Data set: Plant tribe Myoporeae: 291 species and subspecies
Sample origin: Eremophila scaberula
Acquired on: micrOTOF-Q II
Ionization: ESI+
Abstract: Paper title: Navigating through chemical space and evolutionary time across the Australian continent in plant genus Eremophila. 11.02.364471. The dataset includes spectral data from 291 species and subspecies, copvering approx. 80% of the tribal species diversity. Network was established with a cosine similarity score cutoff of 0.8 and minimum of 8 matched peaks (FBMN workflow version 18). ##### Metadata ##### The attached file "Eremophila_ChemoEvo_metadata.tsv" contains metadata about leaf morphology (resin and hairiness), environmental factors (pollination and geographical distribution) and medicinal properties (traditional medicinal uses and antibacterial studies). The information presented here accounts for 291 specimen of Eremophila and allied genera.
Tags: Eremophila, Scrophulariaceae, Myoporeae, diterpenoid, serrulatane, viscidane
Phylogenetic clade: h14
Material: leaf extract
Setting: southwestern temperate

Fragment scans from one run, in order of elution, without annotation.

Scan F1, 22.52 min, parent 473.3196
abundant [> 40 %]: 109.101; 193.085; 301.178; 473.324
less abundant [10–40 %]: 194.088; 217.087; 231.099; 302.183; 303.195; 319.196
low abundance [≤ 10 %]: 67.054; 95.085; 155.143; 173.152; 175.075; 179.071; 205.087; 218.094; 227.181; 245.115; 283.163; 317.167

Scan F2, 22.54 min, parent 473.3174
abundant [> 40 %]: 109.100; 193.086; 301.178; 473.323
less abundant [10–40 %]: 81.070; 155.143; 173.152; 194.087; 217.086; 219.100; 231.100; 245.114; 283.166; 302.181; 303.202; 319.186
low abundance [≤ 10 %]: 67.054; 85.101; 95.084; 173.060; 205.089; 255.170

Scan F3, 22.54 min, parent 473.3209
abundant [> 40 %]: 193.084; 301.178; 473.326
less abundant [10–40 %]: 67.053; 95.085; 109.101; 155.140; 205.090; 217.084; 231.101; 245.119; 283.177; 302.181; 303.189; 319.187
low abundance [≤ 10 %]: 110.105; 175.071; 189.097; 191.065; 194.087; 227.106; 273.189

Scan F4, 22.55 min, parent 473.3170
abundant [> 40 %]: 109.100; 193.084; 301.179; 473.324
less abundant [10–40 %]: 155.147; 217.085; 217.115; 218.089; 231.100; 302.182; 303.192; 319.182
low abundance [≤ 10 %]: 67.055; 81.071; 173.151; 191.070; 194.087; 205.086; 219.094; 245.120; 283.172; 317.170

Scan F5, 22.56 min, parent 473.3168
abundant [> 40 %]: 193.084; 301.178
less abundant [10–40 %]: 95.085; 109.100; 155.142; 217.086; 219.099; 231.102; 283.172; 302.184; 303.198; 319.186
low abundance [≤ 10 %]: 81.068; 85.100; 173.155; 189.084; 191.068; 194.084; 203.067; 205.081; 245.119; 317.171

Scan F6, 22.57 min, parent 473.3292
abundant [> 40 %]: 109.100; 193.087; 301.177
less abundant [10–40 %]: 81.069; 155.143; 194.090; 205.081; 217.086; 231.101; 245.118; 302.179; 303.194; 319.184
low abundance [≤ 10 %]: 67.051; 85.100; 95.086; 159.084; 191.071; 218.088; 227.175; 283.164; 317.171

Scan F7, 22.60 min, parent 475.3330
abundant [> 40 %]: 109.100; 193.086; 301.177; 303.196; 473.325
less abundant [10–40 %]: 155.144; 173.153; 194.087; 217.089; 231.099; 302.187; 304.196; 475.336
low abundance [≤ 10 %]: 67.056; 89.061; 110.106; 156.142; 159.112; 191.063; 218.093; 283.161; 319.186

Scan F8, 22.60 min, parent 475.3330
abundant [> 40 %]: 193.086; 303.195
less abundant [10–40 %]: 81.069; 109.100; 155.141; 217.084; 301.179; 302.179; 304.194; 473.323
low abundance [≤ 10 %]: 71.094; 85.097; 95.084; 173.156; 177.087; 194.088; 218.089; 219.098; 227.108; 231.099; 283.173; 475.330

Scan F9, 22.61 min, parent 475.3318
abundant [> 40 %]: 193.087; 303.195
less abundant [10–40 %]: 109.100; 155.141; 173.154; 301.181; 302.179; 304.197; 473.329
low abundance [≤ 10 %]: 71.084; 95.085; 194.089; 217.086; 231.103; 319.191; 475.330

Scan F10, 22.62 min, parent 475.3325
abundant [> 40 %]: 193.085; 303.193
less abundant [10–40 %]: 109.101; 173.149; 301.177; 304.198; 473.327
low abundance [≤ 10 %]: 67.054; 85.096; 155.142; 194.090; 217.081; 217.123; 218.090; 231.099; 302.182

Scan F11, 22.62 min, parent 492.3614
abundant [> 40 %]: 303.192; 304.196
less abundant [10–40 %]: 155.143; 193.085
low abundance [≤ 10 %]: 95.082; 173.153; 194.093; 277.207; 305.199; 319.184; 321.210; 337.234; 475.344

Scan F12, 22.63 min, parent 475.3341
abundant [> 40 %]: 303.193
less abundant [10–40 %]: 193.085; 301.175; 304.196; 473.326
low abundance [≤ 10 %]: 71.085; 109.100; 155.141; 173.152; 194.093; 217.087; 285.183; 302.182

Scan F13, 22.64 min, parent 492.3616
abundant [> 40 %]: 303.197
less abundant [10–40 %]: 155.143; 193.084; 304.195; 475.348
low abundance [≤ 10 %]: 159.115; 173.155; 191.158; 278.217; 303.289; 305.199

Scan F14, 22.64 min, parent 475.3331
abundant [> 40 %]: 303.195
less abundant [10–40 %]: 173.154; 193.085; 304.197; 473.325
low abundance [≤ 10 %]: 109.100; 155.142; 194.087; 217.085; 231.096; 301.176; 302.180; 475.330

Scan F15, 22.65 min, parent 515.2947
abundant [> 40 %]: 497.290
less abundant [10–40 %]: 151.109; 498.300; 499.299
low abundance [≤ 10 %]: 123.121; 329.176; 330.156; 370.157

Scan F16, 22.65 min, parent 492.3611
abundant [> 40 %]: 303.193
less abundant [10–40 %]: 155.141; 193.085; 304.203
low abundance [≤ 10 %]: 109.100; 173.155; 194.086; 277.211; 285.176; 475.346

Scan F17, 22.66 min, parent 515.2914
abundant [> 40 %]: 151.109; 497.288
less abundant [10–40 %]: 329.175; 498.290
low abundance [≤ 10 %]: 69.069; 79.052; 81.034; 95.052; 149.097; 152.116; 169.124; 285.154; 343.239; 347.186; 385.203; 499.286

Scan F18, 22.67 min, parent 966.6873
abundant [> 40 %]: 475.341
less abundant [10–40 %]: 476.347; 476.417; 492.363; 495.303
low abundance [≤ 10 %]: 473.536; 477.356; 493.456; 494.371

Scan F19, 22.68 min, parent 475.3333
abundant [> 40 %]: 303.194
less abundant [10–40 %]: 193.084; 301.178; 304.197; 473.326
low abundance [≤ 10 %]: 109.099; 155.143; 173.152; 194.088; 302.185

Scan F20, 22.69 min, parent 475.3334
abundant [> 40 %]: 303.194
less abundant [10–40 %]: 173.153; 193.085; 301.176; 304.197; 473.323
low abundance [≤ 10 %]: 109.100; 155.142; 194.089; 231.099; 302.184

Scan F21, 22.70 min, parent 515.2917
abundant [> 40 %]: 497.291; 498.288
less abundant [10–40 %]: 151.110; 329.174
low abundance [≤ 10 %]: 81.042; 95.050; 149.093; 152.115; 299.119; 312.221; 347.178; 369.163; 499.293; 499.406

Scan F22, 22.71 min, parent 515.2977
abundant [> 40 %]: 497.288; 498.285
less abundant [10–40 %]: 151.110; 329.173; 499.313
low abundance [≤ 10 %]: 69.073; 71.085; 81.034; 95.057; 109.066; 149.097; 152.112; 271.091; 304.233; 331.192; 347.190; 385.200; 497.495; 515.293

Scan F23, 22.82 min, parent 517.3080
abundant [> 40 %]: 499.301; 500.309
less abundant [10–40 %]: 151.109; 303.195; 329.173; 330.173; 501.303
low abundance [≤ 10 %]: 135.113; 179.101; 193.090; 197.116; 219.060; 237.075; 304.197; 331.187; 347.185; 348.188; 453.292; 471.309; 497.295; 498.294; 498.323

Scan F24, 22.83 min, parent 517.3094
abundant [> 40 %]: 499.303
less abundant [10–40 %]: 303.196; 329.171; 347.189; 500.305
low abundance [≤ 10 %]: 109.099; 135.115; 151.113; 153.126; 171.136; 197.119; 237.072; 304.201; 330.180; 348.182; 349.187; 453.303; 471.303; 501.318

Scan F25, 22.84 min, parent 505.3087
abundant [> 40 %]: 487.306
less abundant [10–40 %]: 329.178; 488.307
low abundance [≤ 10 %]: 237.076; 303.193; 489.319

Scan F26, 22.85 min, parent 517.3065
abundant [> 40 %]: 499.301; 500.308
less abundant [10–40 %]: 151.111; 303.199; 329.172; 347.185
low abundance [≤ 10 %]: 171.137; 193.086; 197.113; 219.064; 221.080; 330.173; 331.180; 349.199; 471.299; 481.299; 497.293; 498.254; 501.312

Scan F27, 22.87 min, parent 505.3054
abundant [> 40 %]: 487.303
less abundant [10–40 %]: 329.168; 488.313
low abundance [≤ 10 %]: 237.072; 303.197; 330.178; 347.180; 487.444; 489.300

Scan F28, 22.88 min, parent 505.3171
abundant [> 40 %]: 487.302
less abundant [10–40 %]: 303.197; 488.307; 489.307
low abundance [≤ 10 %]: 329.176; 348.192; 486.295

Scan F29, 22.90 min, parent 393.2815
abundant [> 40 %]: 376.257
less abundant [10–40 %]: 377.262
low abundance [≤ 10 %]: 378.249

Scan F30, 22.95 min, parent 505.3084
abundant [> 40 %]: 487.303; 488.308
less abundant [10–40 %]: 329.175
low abundance [≤ 10 %]: 219.058; 303.194; 347.182; 489.315

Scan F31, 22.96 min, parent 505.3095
abundant [> 40 %]: 487.303; 488.310
less abundant [10–40 %]: 329.180; 347.186
low abundance [≤ 10 %]: 485.280; 489.307; 505.310

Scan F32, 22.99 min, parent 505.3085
abundant [> 40 %]: 487.304
less abundant [10–40 %]: 329.172; 488.305
low abundance [≤ 10 %]: 347.178; 489.304

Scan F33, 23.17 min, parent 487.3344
abundant [> 40 %]: 193.085; 301.180; 303.193
less abundant [10–40 %]: 67.052; 83.083; 95.083; 109.103; 187.166; 191.059; 203.103; 205.083; 217.088; 219.098; 227.102; 245.111; 283.160; 302.189; 304.199; 304.245; 319.187
low abundance [≤ 10 %]: 317.194; 469.321

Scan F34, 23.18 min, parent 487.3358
abundant [> 40 %]: 109.101; 193.088; 301.180; 303.197; 487.338
less abundant [10–40 %]: 95.085; 187.169; 217.082; 231.098; 302.183
low abundance [≤ 10 %]: 81.072; 173.058; 175.081; 179.076; 203.122; 205.085; 219.099; 227.103; 245.200; 304.193; 319.197; 320.194

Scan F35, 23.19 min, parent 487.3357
abundant [> 40 %]: 193.085; 301.177; 303.193
less abundant [10–40 %]: 95.085; 109.103; 302.180; 304.193; 319.189
low abundance [≤ 10 %]: 81.069; 151.147; 157.099; 187.170; 191.067; 194.086; 217.085; 217.128; 218.097; 227.106; 231.103; 245.146; 283.168; 284.167

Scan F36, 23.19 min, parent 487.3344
abundant [> 40 %]: 193.086; 301.177; 303.194; 487.341
less abundant [10–40 %]: 95.084; 109.100; 217.083; 231.102; 283.165; 302.181; 304.202
low abundance [≤ 10 %]: 151.147; 171.079; 187.166; 191.073; 194.092; 205.085; 213.177; 227.108; 245.115; 317.186; 319.193

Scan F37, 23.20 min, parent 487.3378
abundant [> 40 %]: 193.085; 301.177; 303.194; 487.340
less abundant [10–40 %]: 67.053; 95.084; 109.100; 187.169; 205.086; 217.084; 231.101; 302.187; 304.193; 319.191
low abundance [≤ 10 %]: 81.071; 83.086; 151.160; 175.075; 191.070; 219.106; 283.161; 302.220

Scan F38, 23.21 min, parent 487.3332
abundant [> 40 %]: 193.085; 301.178; 303.196; 487.335
less abundant [10–40 %]: 95.084; 109.101; 187.173; 194.090; 205.085; 217.084; 231.099; 302.172; 304.201
low abundance [≤ 10 %]: 81.070; 83.085; 153.061; 169.158; 177.087; 283.162; 285.186; 319.195; 469.312

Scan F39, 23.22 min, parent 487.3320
abundant [> 40 %]: 193.087; 301.181; 303.194
less abundant [10–40 %]: 81.070; 95.085; 109.103; 217.082; 231.105; 302.184; 304.196; 319.194
low abundance [≤ 10 %]: 69.069; 147.080; 151.145; 179.076; 187.172; 218.084; 219.100; 245.120; 283.170; 304.256; 317.177

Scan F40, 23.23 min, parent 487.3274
abundant [> 40 %]: 109.100; 193.084; 301.178; 303.193
less abundant [10–40 %]: 95.084; 187.166; 217.087; 219.097; 231.103; 245.115; 302.189; 304.197
low abundance [≤ 10 %]: 69.069; 83.091; 151.146; 169.153; 194.091; 205.083; 218.091; 283.166; 317.177; 319.189

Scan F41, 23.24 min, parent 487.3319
abundant [> 40 %]: 109.101; 193.084; 301.178; 303.194
less abundant [10–40 %]: 81.069; 95.087; 97.100; 187.166; 205.082; 217.091; 218.089; 219.104; 227.179; 231.098; 245.117; 246.115; 283.174; 302.190; 304.191; 319.200; 320.185
low abundance [≤ 10 %]: 173.128

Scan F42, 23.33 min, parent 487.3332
abundant [> 40 %]: 193.086; 301.180; 303.196
less abundant [10–40 %]: 81.068; 85.104; 109.101; 169.166; 187.170; 194.089; 217.083; 227.114; 231.097; 231.128; 245.115; 283.168; 302.179; 304.197; 319.185
low abundance [≤ 10 %]: 179.073; 191.068; 255.173; 284.168

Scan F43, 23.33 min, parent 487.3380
abundant [> 40 %]: 109.101; 193.084; 301.175; 303.196; 487.341
less abundant [10–40 %]: 95.088; 169.157; 171.111; 187.169; 191.072; 194.090; 217.083; 227.104; 231.102; 283.163; 302.178; 304.196; 319.191
low abundance [≤ 10 %]: 173.060; 215.110; 219.097; 227.180

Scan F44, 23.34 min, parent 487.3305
abundant [> 40 %]: 193.086; 301.180; 303.192
less abundant [10–40 %]: 95.085; 109.100; 187.171; 217.083; 219.098; 231.103; 304.196
low abundance [≤ 10 %]: 69.077; 71.084; 97.102; 105.068; 169.161; 175.078; 191.074; 194.088; 217.122; 245.111; 302.179; 319.189

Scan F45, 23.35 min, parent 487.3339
abundant [> 40 %]: 193.088; 301.177; 303.194; 487.340
less abundant [10–40 %]: 95.086; 109.101; 169.156; 218.096; 231.098; 302.180; 304.197; 319.189
low abundance [≤ 10 %]: 67.060; 85.099; 175.074; 205.083; 217.080; 219.098; 232.105; 255.179; 283.214; 319.231

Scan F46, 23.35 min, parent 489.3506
abundant [> 40 %]: 303.196; 487.341
less abundant [10–40 %]: 109.102; 187.168; 193.086; 217.082; 301.178; 302.182; 304.204
low abundance [≤ 10 %]: 95.089; 119.080; 161.134; 169.161; 175.084; 194.084; 205.084; 219.105; 229.115; 231.105; 232.103; 319.194; 489.350

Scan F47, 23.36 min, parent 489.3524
abundant [> 40 %]: 193.085; 303.192
less abundant [10–40 %]: 109.101; 169.158; 187.169; 301.178; 304.197; 487.342
low abundance [≤ 10 %]: 177.134; 217.090; 218.084; 219.173; 231.102; 237.161; 283.162; 284.164; 302.179; 319.184; 489.354

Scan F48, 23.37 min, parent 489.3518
abundant [> 40 %]: 193.085; 303.196
less abundant [10–40 %]: 81.069; 109.098; 169.161; 187.165; 217.079; 301.174; 302.183; 304.200; 487.342
low abundance [≤ 10 %]: 71.085; 151.182; 175.071; 194.080; 205.180; 213.143; 219.176; 227.102; 231.097; 301.239; 489.357

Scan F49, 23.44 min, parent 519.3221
abundant [> 40 %]: 501.319
less abundant [10–40 %]: 303.188; 329.168; 502.323
low abundance [≤ 10 %]: 331.201; 347.183; 503.314; 519.324

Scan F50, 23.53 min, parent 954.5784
abundant [> 40 %]: 335.258; 613.478; 614.479
less abundant [10–40 %]: 145.045; 336.258; 337.286; 595.462; 596.457; 615.490
low abundance [≤ 10 %]: 91.080; 163.060; 259.205; 260.221; 261.220; 307.105; 333.248; 335.394; 403.695; 423.272; 607.580; 954.565

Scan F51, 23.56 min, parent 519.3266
abundant [> 40 %]: 501.319; 502.322
less abundant [10–40 %]: 329.171
low abundance [≤ 10 %]: 97.065; 232.163; 303.190; 327.151; 332.176; 347.188; 499.328; 500.307; 503.331

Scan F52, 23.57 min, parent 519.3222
abundant [> 40 %]: 501.319
less abundant [10–40 %]: 347.187; 502.321
low abundance [≤ 10 %]: 219.065; 329.168; 499.298; 503.340

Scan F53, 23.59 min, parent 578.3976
abundant [> 40 %]: 501.352; 502.359
less abundant [10–40 %]: 301.176
low abundance [≤ 10 %]: 109.101; 193.087; 503.369

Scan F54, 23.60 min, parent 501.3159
abundant [> 40 %]: 501.322
less abundant [10–40 %]: 329.167
low abundance [≤ 10 %]: 217.079; 219.069; 219.136; 303.199; 329.223; 330.171; 331.201; 499.357

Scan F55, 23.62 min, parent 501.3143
abundant [> 40 %]: 501.322
less abundant [10–40 %]: 329.175
low abundance [≤ 10 %]: 193.084; 219.065; 220.075; 235.140; 237.075; 259.141; 272.178; 301.181; 319.204; 330.175

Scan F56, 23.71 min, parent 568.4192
abundant [> 40 %]: 119.084; 133.101; 145.101; 173.131; 338.255; 339.264; 476.361
less abundant [10–40 %]: 95.085; 107.084; 109.100; 121.100; 135.115; 147.116; 157.100; 171.117; 175.148; 185.133; 187.146; 197.133; 209.129; 211.147; 430.322

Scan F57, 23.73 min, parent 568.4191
abundant [> 40 %]: 119.086; 145.101; 175.148; 338.259; 430.320; 476.366
less abundant [10–40 %]: 95.085; 107.083; 109.100; 121.103; 133.101; 135.114; 147.119; 157.104; 159.117; 171.116; 173.128; 197.132; 201.162; 209.131; 339.261; 477.362

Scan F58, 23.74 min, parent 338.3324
abundant [> 40 %]: 69.070; 83.085; 95.084; 97.101; 121.102
less abundant [10–40 %]: 71.085; 81.068; 85.101; 86.059; 93.069; 97.064; 100.080; 107.084; 109.103; 111.078; 111.117; 114.091; 128.108; 135.114; 139.111; 142.123; 149.128

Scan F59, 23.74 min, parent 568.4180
abundant [> 40 %]: 338.258; 476.362; 568.422
less abundant [10–40 %]: 119.084; 121.100; 133.100; 145.101; 147.113; 157.101; 159.116; 171.116; 173.137; 175.148; 185.130; 187.149; 197.132; 201.160; 209.131; 211.149; 339.268; 430.318; 477.368

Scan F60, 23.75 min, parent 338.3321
abundant [> 40 %]: 69.069; 81.069; 83.084; 95.086; 97.100; 100.074; 114.091; 135.116
less abundant [10–40 %]: 71.086; 85.101; 93.070; 97.066; 107.085; 109.100; 111.116; 121.101; 123.118; 125.097; 128.107; 139.110; 149.133; 338.335
